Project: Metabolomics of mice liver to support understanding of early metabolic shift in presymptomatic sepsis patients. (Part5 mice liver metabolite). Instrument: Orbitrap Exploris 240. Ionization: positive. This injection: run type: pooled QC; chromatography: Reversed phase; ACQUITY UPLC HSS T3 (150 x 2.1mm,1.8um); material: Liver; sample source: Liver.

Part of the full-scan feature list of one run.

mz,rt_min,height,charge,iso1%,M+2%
710.373,6.48,1.4e5,-,-,-
249.127,6.49,9.5e5,-,-,-
117.070,6.49,7.9e5,-,-,-
205.083,6.49,6.3e5,-,-,-
267.168,6.49,6.0e5,-,-,-
298.116,6.49,5.6e5,-,-,-
359.229,6.49,5.3e5,-,-,-
371.228,6.49,5.1e5,-,-,-
86.096,6.49,4.9e5,-,-,-
259.108,6.49,4.5e5,-,-,-
573.817,6.49,4.1e5,2,49,-
755.394,6.49,3.5e5,2,54,-
545.335,6.49,3.1e5,-,-,-
727.884,6.49,2.7e5,-,-,-
649.868,6.49,2.5e5,-,-,-
827.105,6.49,2.3e5,-,-,-
377.185,6.49,2.2e5,-,-,-
611.989,6.49,1.9e5,-,-,-
695.396,6.49,1.8e5,-,-,-
559.672,6.50,1.3e6,3,106,-
378.734,6.50,1.3e6,2,36,-
536.299,6.50,9.2e5,2,55,-
530.320,6.50,6.9e5,2,61,-
458.309,6.50,6.7e5,-,-,-
625.843,6.50,6.3e5,2,67,-
492.279,6.50,6.1e5,-,-,-
420.005,6.50,5.4e5,2,44,-
420.256,6.50,4.9e5,-,-,-
472.325,6.50,3.3e5,-,-,-
417.564,6.50,3.3e5,3,59,-
316.127,6.50,2.9e5,-,-,-
385.714,6.50,2.7e5,2,44,-
652.063,6.50,2.0e5,2,69,-
691.392,6.50,2.0e5,-,-,-
727.631,6.50,1.8e5,-,-,-
611.315,6.50,1.8e5,-,-,-
616.336,6.50,1.3e5,-,-,-
490.786,6.51,1.2e6,2,50,-
508.612,6.51,9.9e5,3,93,-
285.124,6.51,7.9e5,-,-,-
478.318,6.51,7.8e5,2,46,-
822.775,6.51,6.4e5,3,122,-
773.406,6.51,5.6e5,-,-,-
104.053,6.51,4.9e5,-,-,-
317.147,6.51,4.2e5,-,-,-
373.281,6.51,3.6e5,-,-,-
565.298,6.51,3.4e5,2,51,-
727.433,6.51,2.7e5,-,-,-
789.374,6.51,2.4e5,-,-,-
726.763,6.51,2.4e5,-,-,-
651.812,6.51,2.2e5,-,-,-
414.249,6.51,2.1e5,-,-,-
753.064,6.51,1.9e5,3,115,-
387.260,6.52,1.1e6,-,-,-
787.955,6.52,9.4e5,2,92,-
309.145,6.52,7.9e5,-,-,-
586.831,6.52,6.1e5,-,-,-
789.938,6.52,5.6e5,2,102,-
446.260,6.52,4.7e5,-,-,-
401.287,6.52,4.7e5,-,-,-
626.811,6.52,4.4e5,2,65,-
72.081,6.52,4.1e5,-,-,-
533.349,6.52,3.6e5,-,-,-
675.881,6.52,3.3e5,2,80,-
666.392,6.52,2.6e5,-,-,-
781.900,6.52,2.4e5,2,108,-
603.001,6.52,2.4e5,3,92,-
418.210,6.52,2.1e5,-,-,-
130.086,6.52,1.9e5,-,-,-
798.948,6.52,1.8e5,-,-,-
187.108,6.52,1.5e5,-,-,-
297.127,6.53,1.4e6,-,-,-
578.953,6.53,6.7e5,3,98,-
174.149,6.53,5.8e5,-,-,-
166.086,6.53,5.4e5,-,-,-
565.856,6.53,4.3e5,-,-,-
673.358,6.53,3.9e5,2,57,-
382.245,6.53,3.9e5,-,-,-
579.981,6.53,3.3e5,-,-,-
725.909,6.53,3.1e5,2,106,-
850.512,6.53,3.0e5,-,-,-
636.357,6.53,3.0e5,3,123,-
577.309,6.53,2.3e5,-,-,-
637.886,6.53,2.2e5,-,-,-
636.545,6.53,1.9e5,-,-,-
288.192,6.53,1.7e5,-,-,-
625.339,6.53,1.5e5,-,-,-
485.278,6.53,1.4e5,-,-,-
843.616,6.53,1.3e5,-,-,-
491.250,6.54,1.2e6,1,31,-
711.891,6.54,6.6e5,2,71,-
386.719,6.54,5.9e5,-,-,-
484.275,6.54,4.8e5,3,63,-
702.373,6.54,4.8e5,2,80,-
665.016,6.54,4.6e5,3,74,-
682.380,6.54,3.5e5,2,76,-
366.202,6.54,3.3e5,-,-,-
572.864,6.54,3.1e5,-,-,-
360.213,6.54,3.0e5,-,-,-
638.134,6.54,3.0e5,-,-,-
682.631,6.54,2.7e5,-,-,-
705.385,6.54,2.6e5,2,70,-
388.185,6.54,2.4e5,-,-,-
409.242,6.54,2.2e5,-,-,-
681.364,6.54,2.2e5,-,-,-
501.246,6.54,1.7e5,-,-,-
794.426,6.54,1.4e5,-,-,-
463.759,6.56,8.6e5,2,52,-
485.327,6.56,8.1e5,-,-,-
274.176,6.56,5.4e5,-,-,-
345.213,6.56,4.6e5,-,-,-
503.325,6.56,4.1e5,-,-,-
638.387,6.56,3.7e5,-,-,-
494.283,6.56,3.2e5,-,-,-
634.313,6.56,3.1e5,-,-,-
690.132,6.56,2.6e5,-,-,-
688.402,6.56,2.5e5,-,-,-
334.178,6.56,2.4e5,-,-,-
639.352,6.56,1.7e5,-,-,-
689.880,6.56,1.5e5,-,-,-
750.137,6.56,1.5e5,-,-,-
478.272,6.57,8.7e5,2,56,-
488.308,6.57,4.9e5,-,-,-
364.227,6.57,3.9e5,-,-,-
764.792,6.57,2.3e5,-,-,-
575.322,6.57,2.2e5,2,58,-
578.359,6.58,1.4e6,2,53,-
620.338,6.58,1.0e6,1,35,-
438.725,6.58,4.8e5,-,-,-
566.297,6.58,4.1e5,3,78,-
781.404,6.58,3.2e5,-,-,-
620.841,6.58,2.5e5,-,-,-
332.218,6.58,2.5e5,-,-,-
223.154,6.58,2.1e5,-,-,-
489.774,6.58,2.0e5,-,-,-
874.431,6.58,1.9e5,-,-,-
785.394,6.58,1.2e5,-,-,-
874.831,6.59,7.7e5,-,-,-
875.031,6.59,6.9e5,-,-,-
260.160,6.59,5.8e5,-,-,-
874.630,6.59,5.7e5,-,-,-
371.235,6.59,5.5e5,-,-,-
729.194,6.59,5.1e5,3,100,-
282.142,6.59,5.1e5,-,-,-
875.231,6.59,4.8e5,-,-,-
688.696,6.59,4.8e5,3,109,-
516.314,6.59,3.6e5,-,-,-
729.025,6.59,3.4e5,3,151,-
875.431,6.59,3.4e5,-,-,-
697.706,6.59,2.9e5,-,-,-
695.055,6.59,2.5e5,-,-,-
651.706,6.59,2.1e5,3,88,-
604.350,6.59,2.1e5,-,-,-
318.202,6.59,2.0e5,-,-,-
775.408,6.59,1.4e5,-,-,-
797.000,6.60,1.3e6,-,-,-
489.365,6.60,1.1e6,-,-,-
796.800,6.60,1.0e6,1,32,-
472.325,6.60,9.4e5,-,-,-
302.207,6.60,8.3e5,-,-,-
846.468,6.60,7.4e5,2,109,-
797.400,6.60,7.3e5,-,-,-
797.602,6.60,5.0e5,-,-,-
796.599,6.60,5.0e5,-,-,-
664.335,6.60,4.7e5,-,-,-
324.190,6.60,4.7e5,-,-,-
514.371,6.60,4.4e5,-,-,-
612.041,6.60,4.0e5,-,-,-
616.342,6.60,3.0e5,-,-,-
664.667,6.60,2.5e5,-,-,-
171.113,6.60,2.4e5,-,-,-
731.365,6.60,2.1e5,3,76,-
346.234,6.60,2.0e5,-,-,-
336.192,6.61,1.4e6,-,-,-
368.161,6.61,1.1e6,-,-,-
524.004,6.61,8.7e5,3,67,-
607.369,6.61,8.3e5,3,106,-
497.794,6.61,8.0e5,2,53,-
358.174,6.61,7.3e5,-,-,-
331.989,6.61,6.8e5,3,72,-
433.748,6.61,6.3e5,-,-,-
296.158,6.61,6.1e5,-,-,-
256.166,6.61,5.1e5,-,-,-
490.287,6.61,4.3e5,-,-,-
581.335,6.61,3.5e5,-,-,-
574.319,6.61,3.2e5,2,62,-
497.480,6.61,2.8e5,2,82,-
503.262,6.61,2.6e5,-,-,-
849.435,6.61,2.2e5,-,-,-
225.160,6.61,2.2e5,-,-,-
492.269,6.61,2.2e5,2,45,-
644.909,6.61,2.1e5,-,-,-
786.001,6.61,2.1e5,-,-,-
630.327,6.61,1.7e5,-,-,-
704.134,6.61,1.3e5,-,-,-
449.241,6.62,1.3e6,-,-,-
449.040,6.62,9.6e5,-,-,-
449.441,6.62,7.9e5,-,-,-
373.281,6.62,7.4e5,-,-,-
580.070,6.62,7.3e5,-,-,-
579.819,6.62,5.8e5,2,72,-
413.755,6.62,5.7e5,-,-,-
773.091,6.62,5.4e5,3,72,-
566.795,6.62,5.0e5,2,34,-
567.045,6.62,4.3e5,-,-,-
398.231,6.62,3.0e5,-,-,-
187.097,6.62,2.5e5,-,-,-
171.101,6.62,2.1e5,-,-,-
255.132,6.63,1.1e6,-,-,-
527.355,6.63,5.4e5,-,-,-
504.613,6.63,4.7e5,3,115,-
671.446,6.63,3.9e5,-,-,-
586.338,6.63,3.6e5,3,54,-
831.018,6.63,3.6e5,-,-,-
709.387,6.63,3.5e5,-,-,-
213.160,6.63,3.4e5,-,-,-
623.592,6.63,3.4e5,2,102,-
704.737,6.63,2.4e5,-,-,-
771.063,6.63,2.3e5,-,-,-
568.346,6.63,2.0e5,-,-,-
143.107,6.63,1.7e5,-,-,-
377.146,6.64,9.6e5,-,-,-
831.416,6.64,8.4e5,1,15,-
831.216,6.64,7.2e5,-,-,-
831.617,6.64,5.7e5,-,-,-
623.842,6.64,4.9e5,2,52,-
832.018,6.64,4.8e5,-,-,-
831.820,6.64,4.7e5,-,-,-
327.137,6.64,3.4e5,-,-,-
704.069,6.64,3.1e5,-,-,-
800.003,6.64,2.9e5,-,-,-
262.165,6.64,2.8e5,-,-,-
699.404,6.64,2.7e5,-,-,-
350.206,6.64,2.0e5,-,-,-
799.401,6.64,1.8e5,-,-,-
612.647,6.64,1.7e5,-,-,-
559.802,6.65,9.6e5,2,64,-
336.138,6.65,7.6e5,-,-,-
799.804,6.65,4.3e5,-,-,-
373.245,6.65,4.2e5,-,-,-
799.602,6.65,4.1e5,-,-,-
676.360,6.65,4.0e5,3,85,-
596.328,6.65,4.0e5,2,57,-
899.468,6.65,3.2e5,1,69,-
675.387,6.65,3.2e5,-,-,-
800.204,6.65,3.1e5,-,-,-
607.307,6.65,3.1e5,-,-,-
754.917,6.65,2.8e5,-,-,-
867.534,6.65,2.6e5,-,-,-
705.367,6.65,2.5e5,-,-,-
800.404,6.65,2.1e5,-,-,-
571.338,6.65,1.6e5,-,-,-
649.688,6.65,1.5e5,-,-,-
771.396,6.65,1.2e5,-,-,-
853.476,6.67,1.4e6,2,95,-
604.985,6.67,1.4e6,3,109,-
338.205,6.67,1.3e6,-,-,-
203.139,6.67,9.0e5,-,-,-
646.884,6.67,6.9e5,2,87,-
598.992,6.67,5.2e5,-,-,-
545.773,6.67,4.7e5,2,35,-
392.218,6.67,4.2e5,-,-,-
431.592,6.67,4.2e5,-,-,-
670.355,6.67,3.2e5,-,-,-
710.046,6.67,3.0e5,3,101,-
569.654,6.67,2.6e5,-,-,-
553.828,6.67,2.6e5,2,68,-
346.197,6.67,2.5e5,-,-,-
658.004,6.67,2.1e5,3,96,-
611.358,6.67,1.4e5,-,-,-
741.384,6.68,1.2e6,3,113,-
639.401,6.68,9.9e5,2,82,-
477.618,6.68,8.5e5,3,100,-
463.751,6.68,8.0e5,-,-,-
577.280,6.68,6.4e5,-,-,-
474.245,6.68,4.8e5,-,-,-
534.311,6.68,4.0e5,-,-,-
825.953,6.68,3.8e5,2,77,-
603.334,6.68,3.4e5,-,-,-
784.069,6.68,2.9e5,3,154,-
375.203,6.68,2.3e5,-,-,-
198.160,6.68,2.0e5,-,-,-
803.429,6.68,1.5e5,-,-,-
202.086,6.69,1.5e6,-,-,-
752.401,6.69,1.4e6,3,115,-
703.905,6.69,1.1e6,2,87,-
550.284,6.69,6.3e5,-,-,-
451.843,6.69,4.8e5,-,-,-
601.356,6.69,4.1e5,2,69,-
468.254,6.69,3.9e5,3,81,-
455.245,6.69,3.6e5,-,-,-
828.961,6.69,3.3e5,-,-,-
634.573,6.69,3.0e5,-,-,-
185.128,6.69,2.7e5,-,-,-
702.713,6.69,2.6e5,-,-,-
199.180,6.69,2.6e5,-,-,-
199.126,6.69,1.8e5,-,-,-
297.127,6.70,1.5e6,-,-,-
381.213,6.70,1.3e6,-,-,-
289.116,6.70,1.0e6,-,-,-
776.744,6.70,8.3e5,-,-,-
811.745,6.70,7.6e5,3,167,-
226.081,6.70,7.6e5,-,-,-
469.606,6.70,7.4e5,3,93,-
375.130,6.70,7.3e5,-,-,-
582.559,6.70,7.0e5,2,91,-
621.321,6.70,6.9e5,-,-,-
582.810,6.70,6.9e5,-,-,-
845.427,6.70,6.3e5,3,129,-
777.077,6.70,5.2e5,-,-,-
382.177,6.70,4.6e5,-,-,-
207.057,6.70,4.0e5,-,-,-
701.878,6.70,4.0e5,2,130,-
397.112,6.70,3.6e5,-,-,-
609.311,6.70,3.3e5,-,-,-
609.060,6.70,3.1e5,2,74,-
789.412,6.70,2.5e5,-,-,-
469.289,6.70,2.4e5,-,-,-
804.416,6.70,2.0e5,-,-,-
554.811,6.71,1.0e6,2,66,-
481.295,6.71,1.0e6,2,58,-
670.851,6.71,9.3e5,2,67,-
354.200,6.71,9.3e5,-,-,-
643.356,6.71,6.4e5,2,75,-
605.337,6.71,5.4e5,2,72,-
703.430,6.71,5.4e5,-,-,-
493.621,6.71,4.9e5,-,-,-
581.326,6.71,3.8e5,-,-,-
536.798,6.71,3.7e5,2,76,-
412.210,6.71,3.6e5,-,-,-
674.051,6.71,3.1e5,3,158,-
655.346,6.71,1.9e5,-,-,-
201.123,6.71,1.8e5,-,-,-
739.929,6.71,1.8e5,-,-,-
592.314,6.71,1.7e5,-,-,-
754.414,6.71,1.6e5,-,-,-
165.091,6.71,1.3e5,-,-,-
257.150,6.72,1.4e6,-,-,-
275.160,6.72,1.1e6,-,-,-
559.344,6.72,6.5e5,-,-,-
269.147,6.72,6.3e5,-,-,-
237.123,6.72,5.4e5,-,-,-
295.115,6.72,4.9e5,-,-,-
435.248,6.72,4.8e5,-,-,-
297.142,6.72,4.2e5,-,-,-
703.050,6.72,2.7e5,-,-,-
680.058,6.72,2.4e5,-,-,-
720.652,6.72,2.2e5,-,-,-
73.065,6.72,2.0e5,-,-,-
185.117,6.72,2.0e5,-,-,-
407.265,6.73,5.4e5,-,-,-
186.149,6.73,4.1e5,-,-,-
723.605,6.73,3.4e5,-,-,-
696.874,6.73,3.4e5,-,-,-
730.741,6.73,2.9e5,-,-,-
408.249,6.73,2.3e5,-,-,-
769.405,6.73,2.2e5,-,-,-
816.419,6.73,1.9e5,-,-,-
394.197,6.73,1.9e5,-,-,-
876.488,6.73,1.8e5,-,-,-
929.162,6.73,1.4e5,-,-,-
261.144,6.74,1.0e6,-,-,-
263.142,6.74,9.7e5,-,-,-
703.611,6.74,9.0e5,-,-,-
309.181,6.74,6.8e5,-,-,-
703.357,6.74,5.3e5,2,112,-
937.476,6.74,4.7e5,3,187,-
729.123,6.74,4.7e5,-,-,-
357.215,6.74,4.4e5,-,-,-
593.667,6.74,4.4e5,3,95,-
728.870,6.74,4.3e5,-,-,-
704.112,6.74,3.6e5,-,-,-
713.424,6.74,3.4e5,-,-,-
422.582,6.74,3.2e5,-,-,-
971.493,6.74,3.2e5,3,97,-
610.324,6.74,2.6e5,-,-,-
730.574,6.74,2.5e5,-,-,-
633.869,6.74,2.4e5,-,-,-
626.353,6.74,2.3e5,-,-,-
551.317,6.74,1.8e5,-,-,-
604.352,6.75,1.4e6,2,58,-
525.299,6.75,1.3e6,2,60,-
180.102,6.75,1.2e6,-,-,-
132.102,6.75,9.6e5,-,-,-
710.439,6.75,9.1e5,2,89,-
566.810,6.75,8.4e5,2,60,-
473.961,6.75,6.2e5,3,74,-
765.168,6.75,5.4e5,-,-,-
561.819,6.75,5.2e5,2,82,-
340.260,6.75,5.2e5,-,-,-
480.587,6.75,5.1e5,3,72,-
755.896,6.75,4.8e5,2,83,-
243.170,6.75,4.5e5,-,-,-
206.154,6.75,4.0e5,-,-,-
764.918,6.75,4.0e5,2,76,-
529.280,6.75,3.6e5,2,75,-
315.105,6.75,3.5e5,-,-,-
310.150,6.75,3.2e5,-,-,-
123.117,6.75,2.9e5,-,-,-
588.310,6.75,2.2e5,-,-,-
